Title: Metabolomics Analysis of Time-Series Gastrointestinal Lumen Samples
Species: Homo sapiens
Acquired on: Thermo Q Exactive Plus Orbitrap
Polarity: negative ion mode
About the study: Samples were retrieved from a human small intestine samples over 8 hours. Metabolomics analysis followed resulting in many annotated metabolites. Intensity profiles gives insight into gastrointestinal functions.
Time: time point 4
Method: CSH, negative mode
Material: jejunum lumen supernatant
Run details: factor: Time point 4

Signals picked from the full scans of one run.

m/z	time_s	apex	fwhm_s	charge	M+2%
116.927	717	1.6e5	6	-	-
350.962	717	1.4e5	5	-	-
252.946	717	5.8e4	2	-	-
115.075	718	7.9e4	5	-	-
429.013	718	6.1e4	8	-	-
705.551	718	2.0e5	5	-	-
154.995	719	1.7e5	3	-	-
174.112	719	1.4e5	5	-	-
470.031	719	1.3e5	3	-	-
447.217	719	8.2e4	5	-	-
287.197	719	6.8e4	6	-	-
483.326	719	2.5e5	13	-	-
146.023	719	1.5e5	5	-	-
334.106	719	1.4e5	5	-	-
391.427	719	7.7e4	6	-	-
308.951	720	7.6e4	6	-	-
332.270	720	6.8e4	7	-	-
135.034	721	2.8e5	8	-	-
820.640	721	2.1e5	10	-	-
579.004	721	6.6e4	5	-	-
210.058	721	2.9e5	34	-	-
364.978	721	1.4e5	4	-	-
320.970	721	1.2e5	4	-	-
388.958	721	6.8e4	7	-	-
142.003	721	5.8e4	13	-	-
137.026	721	1.8e5	5	-	-
215.081	721	6.5e4	5	-	-
891.676	722	2.0e5	2	1	-
272.095	722	1.9e5	3	-	-
391.432	722	1.3e5	10	-	-
265.147	722	8.3e4	3	-	-
245.067	722	7.5e4	10	-	-
511.016	722	6.6e4	7	-	-
465.324	722	2.2e5	4	-	-
1056.872	722	1.8e5	8	-	-
430.968	723	2.0e5	4	-	-
391.317	723	1.4e5	8	-	-
417.304	723	1.2e5	6	-	-
185.046	723	7.8e4	3	-	-
941.784	723	1.7e5	3	-	-
